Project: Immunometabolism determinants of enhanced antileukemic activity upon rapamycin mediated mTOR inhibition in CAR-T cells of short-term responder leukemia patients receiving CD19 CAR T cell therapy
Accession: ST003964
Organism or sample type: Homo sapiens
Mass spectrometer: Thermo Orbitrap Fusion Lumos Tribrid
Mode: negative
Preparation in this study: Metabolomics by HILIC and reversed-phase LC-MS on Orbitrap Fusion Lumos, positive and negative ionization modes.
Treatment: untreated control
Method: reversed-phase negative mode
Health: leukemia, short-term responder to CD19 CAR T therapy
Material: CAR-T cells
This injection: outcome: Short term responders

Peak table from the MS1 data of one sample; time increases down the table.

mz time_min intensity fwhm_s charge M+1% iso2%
211.0187 12.64 2.7e5 29 - - -
387.2023 12.64 1.3e5 78 - - -
509.0441 12.64 1.2e5 5 - - -
210.9825 12.64 1.2e5 4 - - -
324.9923 12.65 7.7e5 76 - - -
315.0273 12.65 4.2e5 57 - - -
333.1351 12.65 1.4e5 10 - - -
316.9479 12.65 1.3e5 5 - - -
389.0437 12.65 1.2e5 20 - - -
543.0093 12.65 1.0e5 5 - - -
279.0258 12.66 1.8e5 56 - - -
441.0567 12.66 1.5e5 14 - - -
603.0294 12.66 1.3e5 6 - - -
422.9906 12.66 1.3e5 18 - - -
391.1972 12.66 1.2e5 12 - - -
517.0317 12.66 1.1e5 12 - - -
285.0164 12.67 4.4e5 75 - - -
173.1183 12.67 2.9e5 5 - - -
589.0127 12.67 1.2e5 3 - - -
286.9761 12.68 1.4e5 13 - - -
231.0251 12.68 1.1e5 5 - - -
291.0263 12.69 1.5e5 50 - - -
533.0256 12.69 1.4e5 11 - - -
541.0132 12.69 1.1e5 6 - - -
555.0088 12.69 1.1e5 17 - - -
251.0925 12.70 6.0e5 5 - - -
154.9926 12.70 3.6e5 85 - - -
248.9792 12.70 3.2e5 15 - - -
217.0093 12.70 2.4e5 70 - - -
181.0083 12.70 1.4e5 40 - - -
329.0430 12.70 1.4e5 43 - - -
179.1078 12.70 1.4e5 3 - - -
227.1289 12.70 6.9e5 5 - - -
319.0387 12.70 5.5e5 39 - - -
523.0023 12.70 1.7e5 33 - - -
201.0145 12.70 1.6e5 33 - - -
267.1435 12.70 1.6e5 24 - - -
183.1390 12.70 1.5e5 3 - - -
533.0059 12.70 1.5e5 26 - - -
543.0289 12.70 1.3e5 13 - - -
297.0472 12.71 5.6e5 4 - - -
178.9931 12.71 4.1e5 32 - - -
249.0157 12.71 3.5e5 65 - - -
315.1814 12.71 2.7e5 6 - - -
289.0283 12.71 2.7e5 35 - - -
237.0157 12.71 2.4e5 72 - - -
195.0056 12.71 1.4e5 8 - - -
140.9959 12.71 1.3e5 7 - - -
502.9966 12.71 1.2e5 3 - - -
307.1556 12.73 1.5e5 3 - - -
343.2126 12.73 1.4e5 53 - - -
521.0062 12.73 1.3e5 5 - - -
292.9858 12.74 4.9e5 48 - - -
266.1511 12.74 4.5e5 33 - - -
259.0193 12.74 1.8e5 64 - - -
309.1716 12.74 1.7e5 9 - - -
535.0222 12.74 1.4e5 12 - - -
269.0218 12.75 4.4e5 44 - - -
162.9989 12.75 2.6e5 7 - - -
473.2391 12.76 1.4e5 3 - - -
427.2338 12.76 1.2e5 3 - - -
299.0325 12.77 2.3e5 43 - - -
325.2021 12.78 4.1e5 34 - - -
563.0156 12.78 1.6e5 12 - - -
569.0244 12.78 1.4e5 7 - - -
511.0027 12.78 1.4e5 15 - - -
275.0129 12.79 3.2e5 57 - - -
551.0164 12.79 1.6e5 7 - - -
287.1864 12.79 1.4e5 4 - - -
447.2235 12.79 1.2e5 5 - - -
353.1952 12.80 2.5e5 9 - - -
269.1757 12.80 2.5e5 24 - - -
255.1601 12.80 2.5e5 7 - - -
187.1340 12.80 2.0e5 5 - - -
121.0444 12.81 1.3e5 10 - - -
331.2490 12.82 4.5e5 4 - - -
343.0195 12.83 6.2e5 67 - - -
297.0168 12.83 4.1e5 66 - - -
198.9989 12.83 3.0e5 49 - - -
243.0251 12.83 1.7e5 14 - - -
501.0379 12.83 1.3e5 8 - - -
187.0976 12.83 1.2e5 2 - - -
236.9793 12.84 6.7e5 6 - - -
235.0000 12.84 4.6e5 83 - - -
499.0413 12.84 1.5e5 5 - - -
326.1877 12.84 1.2e5 5 - - -
333.0544 12.85 1.9e5 25 - - -
162.9825 12.85 1.6e5 7 - - -
194.9243 12.85 1.3e5 6 - - -
234.9834 12.85 1.2e5 4 - - -
282.9817 12.86 4.5e5 7 - - -
252.9742 12.86 1.6e5 5 - - -
277.0100 12.87 4.5e5 64 - - -
213.0145 12.87 2.2e5 41 - - -
447.0473 12.87 1.4e5 7 - - -
333.0176 12.88 7.4e5 80 - - -
367.0394 12.88 3.3e5 58 - - -
331.0388 12.88 1.9e5 36 - - -
279.1597 12.88 1.8e5 5 - - -
315.1814 12.88 1.3e5 4 - - -
209.1546 12.89 7.5e5 4 - - -
281.0219 12.89 2.5e5 55 - - -
312.1721 12.89 2.2e5 42 - - -
329.2334 12.89 1.9e5 10 - - -
349.0491 12.89 1.8e5 23 - - -
239.0597 12.90 2.8e5 3 - - -
223.0284 12.90 2.5e5 6 - - -
231.1422 12.90 1.7e5 4 - - -
497.0445 12.90 1.7e5 20 - - -
347.0332 12.91 3.8e5 67 - - -
301.0284 12.91 2.8e5 41 - - -
262.9945 12.92 7.2e5 73 - - -
316.9866 12.92 7.0e5 21 - - -
267.0062 12.92 6.8e5 63 - - -
288.9916 12.92 5.8e5 69 - - -
294.9824 12.92 5.3e5 6 - - -
317.0230 12.92 5.1e5 52 - - -
310.9953 12.92 4.6e5 64 - - -
309.0169 12.92 3.7e5 52 - - -
177.0921 12.92 1.5e5 3 - - -
311.0326 12.92 1.5e5 24 - - -
230.9883 12.92 6.0e5 61 - - -
252.9907 12.92 5.6e5 88 - - -
261.0156 12.92 4.6e5 44 - - -
375.0261 12.92 4.3e5 72 - - -
239.0137 12.92 2.1e5 147 - - -
409.0503 12.92 1.6e5 45 - - -
191.1078 12.93 4.5e5 5 - - -
270.2073 12.93 4.0e5 4 - - -
318.9825 12.94 7.2e5 41 - - -
329.0231 12.94 3.5e5 63 - - -
227.0122 12.94 2.7e5 57 - - -
311.1864 12.94 2.4e5 4 - - -
281.0031 12.95 7.7e5 20 - - -
295.0011 12.95 6.5e5 52 - - -
351.0448 12.95 3.9e5 47 - - -
236.0962 12.95 2.3e5 10 - - -
286.9760 12.95 1.9e5 11 - - -
193.0087 12.95 1.8e5 44 - - -
280.9851 12.96 6.7e5 49 - - -
296.9794 12.96 5.4e5 9 - - -
448.3069 12.96 3.0e5 3 - - -
187.0976 12.96 1.4e5 5 - - -
502.9965 12.97 1.5e5 3 - - -
293.0040 12.98 4.4e5 75 - - -
379.0393 12.98 3.3e5 63 - - -
567.0286 12.98 1.5e5 8 - - -
388.9869 12.98 1.4e5 14 - - -
399.2369 12.99 3.3e5 5 - - -
393.0554 12.99 1.4e5 6 - - -
315.0075 13.00 7.2e5 56 - - -
411.2390 13.00 5.3e5 5 - - -
342.9830 13.00 4.8e5 17 - - -
157.0507 13.00 1.6e5 97 - - -
500.2782 13.00 1.4e5 6 - - -
320.9794 13.00 1.3e5 4 - - -
307.0190 13.01 6.7e5 28 - - -
310.9772 13.01 1.9e5 7 - - -
541.0506 13.01 1.2e5 4 - - -
319.0191 13.02 6.3e5 36 - - -
361.0490 13.02 1.6e5 27 - - -
553.0127 13.03 1.9e5 15 - - -
313.0289 13.03 1.8e5 21 - - -
329.2334 13.03 1.6e5 5 - - -
535.0029 13.03 1.5e5 5 - - -
748.5679 13.03 1.5e5 4 - - -
365.0603 13.03 1.4e5 6 - - -
389.0427 13.04 1.8e5 21 - - -
311.0323 13.04 1.7e5 7 - - -
595.0226 13.04 1.4e5 7 - - -
245.0029 13.06 6.1e5 71 - - -
231.0052 13.06 4.8e5 62 - - -
287.2227 13.06 2.7e5 7 - - -
343.0387 13.06 1.5e5 22 - - -
224.9960 13.07 6.7e5 51 - - -
339.0255 13.07 4.7e5 44 - - -
356.9794 13.07 1.9e5 6 - - -
245.0210 13.07 1.9e5 40 - - -
571.0224 13.07 1.8e5 6 - - -
553.0323 13.07 1.7e5 14 - - -
323.0325 13.08 1.7e5 34 - - -
541.0312 13.08 1.6e5 4 - - -
349.0292 13.09 4.1e5 53 - - -
399.0458 13.09 2.2e5 52 - - -
313.0107 13.09 5.9e5 77 - - -
353.0238 13.10 6.4e5 77 - - -
219.0051 13.10 4.4e5 46 - - -
361.0294 13.10 3.5e5 63 - - -
425.0431 13.10 1.4e5 4 - - -
299.0129 13.11 5.6e5 59 - - -
341.0230 13.11 4.0e5 51 - - -
306.9824 13.11 3.7e5 16 - - -
293.0222 13.11 3.1e5 41 - - -
363.0449 13.11 2.2e5 35 - - -
286.2105 13.12 1.8e5 3 - - -
427.0402 13.13 3.5e5 95 - - -
549.0377 13.13 1.5e5 4 - - -
220.1468 13.14 6.9e5 4 - - -
407.0330 13.14 4.4e5 61 - - -
187.1340 13.14 2.8e5 5 - - -
421.0492 13.14 2.1e5 21 - - -
355.0394 13.14 1.8e5 19 - - -
251.1288 13.15 5.4e5 5 - - -
597.0183 13.15 1.4e5 4 - - -
298.9761 13.16 4.0e5 9 - - -
269.1757 13.16 2.3e5 9 - - -
321.0350 13.16 1.7e5 36 - - -
369.0353 13.17 7.2e5 49 - - -
393.0170 13.17 6.8e5 74 - - -
327.0075 13.17 6.5e5 50 - - -
241.1445 13.17 4.2e5 9 - - -
417.0366 13.17 4.2e5 60 - - -
328.9860 13.17 3.4e5 58 - - -
307.1560 13.17 1.9e5 7 - - -
359.0138 13.19 7.0e5 51 - - -
283.1913 13.19 6.9e5 40 - - -
251.0115 13.19 3.7e5 58 - - -
327.0259 13.19 3.4e5 74 - - -
411.0461 13.19 3.0e5 56 - - -
491.0533 13.19 2.4e5 57 - - -
583.0224 13.19 1.6e5 13 - - -
397.0300 13.20 5.6e5 79 - - -
391.0393 13.20 2.3e5 47 - - -
325.2021 13.20 2.1e5 4 - - -
287.2228 13.21 2.0e5 4 - - -
365.0236 13.22 6.7e5 67 - - -
367.0196 13.22 6.6e5 58 - - -
347.0137 13.22 5.9e5 66 - - -
553.0316 13.22 1.9e5 9 - - -
389.0420 13.22 1.7e5 4 - - -
263.0123 13.23 3.8e5 110 - - -
315.2542 13.23 3.3e5 10 - - -
325.0290 13.23 2.8e5 68 - - -
216.9894 13.24 4.1e5 72 - - -
295.0198 13.24 2.9e5 91 - - -
302.9879 13.25 7.4e5 36 - - -
232.9843 13.25 6.0e5 10 - - -
334.9771 13.25 3.5e5 24 - - -
351.0258 13.25 3.1e5 61 - - -
145.0507 13.25 1.8e5 10 - - -
529.0503 13.25 1.6e5 6 - - -
297.1531 13.26 6.9e5 48 - - -
290.9880 13.26 4.8e5 50 - - -
431.0522 13.26 2.8e5 40 - - -
248.0799 13.26 2.4e5 69 - - -
395.0510 13.26 1.8e5 8 - - -
535.0412 13.26 1.8e5 10 - - -
382.9952 13.27 7.5e5 56 - - -
349.0114 13.27 6.9e5 123 - - -
379.0198 13.27 6.1e5 53 - - -
312.9919 13.27 5.7e5 59 - - -
270.9813 13.27 3.3e5 22 - - -
212.9968 13.27 1.8e5 4 - - -
425.0238 13.28 6.0e5 64 - - -
385.0299 13.28 5.4e5 69 - - -
362.9888 13.28 5.2e5 51 - - -
381.0352 13.28 4.8e5 40 - - -
371.0322 13.28 2.6e5 51 - - -
345.0353 13.28 1.9e5 31 - - -
587.0148 13.28 1.6e5 6 - - -
439.0394 13.29 3.5e5 66 - - -
500.2780 13.29 2.7e5 6 - - -
581.0251 13.29 2.0e5 8 - - -
455.0526 13.29 1.9e5 7 - - -
484.9865 13.29 1.8e5 7 - - -
171.0663 13.29 1.8e5 13 - - -
377.0416 13.29 1.6e5 4 - - -
236.9958 13.30 5.9e5 72 - - -
344.9792 13.30 2.4e5 7 - - -
399.0261 13.31 7.3e5 60 - - -
409.0300 13.31 4.7e5 53 - - -
471.0460 13.31 3.2e5 64 - - -
356.0231 13.31 1.9e5 26 - - -
194.9242 13.31 1.8e5 6 - - -
393.0355 13.32 2.8e5 49 - - -
235.1703 13.32 2.4e5 2 - - -
344.9980 13.33 6.8e5 59 - - -
401.0418 13.33 5.3e5 49 - - -
392.9801 13.33 3.9e5 30 - - -
383.0316 13.33 3.7e5 46 - - -
331.0209 13.33 3.6e5 153 - - -
330.9825 13.33 3.2e5 53 - - -
403.0385 13.33 3.1e5 47 - - -
383.0510 13.33 3.0e5 43 - - -
343.2126 13.33 1.9e5 4 - - -
248.9792 13.33 1.8e5 8 - - -
805.5781 13.33 1.6e5 8 - - -
443.0144 13.34 6.9e5 65 - - -
345.0166 13.34 5.9e5 62 - - -
415.0576 13.34 3.0e5 43 - - -
320.9791 13.35 2.0e5 7 - - -
474.2855 13.35 1.8e5 3 - - -
509.0432 13.36 3.6e5 82 - - -
553.0507 13.36 2.2e5 2 - - -
299.1499 13.36 2.1e5 5 - - -
526.9963 13.37 1.7e5 6 - - -
369.0164 13.37 5.8e5 53 - - -
457.0302 13.37 5.5e5 63 - - -
429.0366 13.37 5.1e5 66 - - -
413.0420 13.37 3.9e5 47 - - -
373.0296 13.37 3.4e5 42 - - -
359.0327 13.37 2.9e5 66 - - -
492.1559 13.37 2.8e5 2 - - -
443.0525 13.37 2.3e5 47 - - -
415.0388 13.39 2.9e5 46 - - -
128.9968 13.39 2.2e5 7 - - -
402.9838 13.39 2.1e5 18 - - -
475.0588 13.39 1.9e5 15 - - -
523.0596 13.39 1.9e5 7 - - -
364.9852 13.40 3.8e5 55 - - -
249.0155 13.40 1.9e5 8 - - -
425.0424 13.40 2.4e5 25 - - -
396.9917 13.41 6.8e5 51 - - -
401.0228 13.41 6.2e5 47 - - -
336.9731 13.41 2.3e5 6 - - -
381.0174 13.42 6.9e5 102 - - -
235.1704 13.42 3.6e5 5 - - -
341.2333 13.42 3.6e5 8 - - -
427.0206 13.43 6.2e5 65 - - -
411.0267 13.43 4.8e5 56 - - -
489.0365 13.43 4.7e5 54 - - -
395.0334 13.43 3.4e5 112 - - -
541.0501 13.43 2.7e5 71 - - -
325.2021 13.43 2.1e5 4 - - -
394.9952 13.44 6.8e5 52 - - -
269.0022 13.44 6.2e5 80 - - -
351.2177 13.44 4.7e5 4 - - -
437.0425 13.44 2.9e5 19 - - -
609.0386 13.44 2.6e5 13 - - -
271.1913 13.45 6.1e5 6 - - -
421.1555 13.45 5.4e5 4 - - -
389.0229 13.45 5.3e5 54 - - -
455.0336 13.45 4.1e5 51 - - -
521.0429 13.45 3.5e5 65 - - -
395.0139 13.46 7.5e5 67 - - -
363.0271 13.46 4.4e5 122 - - -
258.9813 13.46 2.6e5 20 - - -
378.9832 13.46 2.2e5 33 - - -
331.0014 13.47 7.6e5 67 - - -
461.0241 13.47 5.5e5 67 - - -
248.9960 13.47 5.2e5 109 - - -
423.0271 13.47 4.8e5 47 - - -
424.9866 13.47 4.2e5 47 - - -
461.0432 13.47 4.0e5 63 - - -
405.0361 13.47 2.4e5 43 - - -
503.0528 13.47 2.3e5 25 - - -
409.0114 13.48 6.5e5 60 - - -
445.0309 13.48 5.0e5 101 - - -
323.1503 13.48 2.8e5 3 - - -
627.0285 13.48 1.9e5 13 - - -
391.0202 13.49 5.1e5 48 - - -
589.0120 13.49 1.9e5 6 - - -
357.0348 13.49 1.8e5 4 - - -
295.1551 13.50 2.4e5 3 - - -
447.0643 13.50 2.2e5 16 - - -
581.0057 13.50 2.0e5 4 - - -
500.2781 13.50 1.9e5 3 - - -
215.0924 13.50 1.9e5 4 - - -
421.0295 13.51 5.5e5 43 - - -
377.0230 13.52 5.3e5 68 - - -
400.9862 13.52 4.3e5 48 - - -
445.0487 13.52 2.7e5 40 - - -
327.2179 13.53 2.2e5 8 - - -
249.1497 13.54 2.8e5 3 - - -
270.9813 13.54 2.0e5 4 - - -
306.9823 13.54 1.9e5 3 - - -
157.0506 13.54 1.8e5 4 - - -
392.9982 13.55 7.2e5 51 - - -
311.1867 13.55 2.4e5 3 - - -
235.1340 13.57 2.6e5 2 - - -
255.1966 13.57 2.2e5 5 - - -
387.0074 13.58 7.0e5 58 - - -
451.0206 13.58 6.4e5 59 - - -
507.0270 13.58 5.6e5 67 - - -
412.9863 13.58 4.3e5 46 - - -
443.0332 13.58 4.0e5 57 - - -
435.0451 13.58 2.4e5 29 - - -
309.0165 13.58 2.0e5 4 - - -
340.9849 13.59 6.3e5 28 - - -
473.2822 13.59 6.2e5 74 - - -
456.9925 13.59 4.7e5 58 - - -
442.9958 13.59 4.6e5 65 - - -
495.0456 13.59 3.6e5 44 - - -
215.0924 13.59 2.2e5 10 - - -
447.0083 13.60 7.6e5 61 - - -
449.0236 13.60 7.2e5 57 - - -
475.0205 13.60 7.1e5 62 - - -
360.9916 13.60 6.8e5 29 - - -
481.0298 13.60 5.7e5 70 - - -
473.0241 13.60 5.4e5 59 - - -
433.0295 13.60 5.3e5 51 - - -
433.0483 13.60 4.8e5 60 - - -
499.0400 13.60 4.6e5 57 - - -
356.9791 13.60 4.4e5 27 - - -
449.0431 13.60 4.0e5 60 - - -
553.0497 13.60 2.8e5 47 - - -
447.0460 13.60 2.4e5 45 - - -
273.1342 13.60 2.4e5 6 - - -
593.0251 13.60 2.4e5 6 - - -
402.9833 13.60 2.1e5 11 - - -
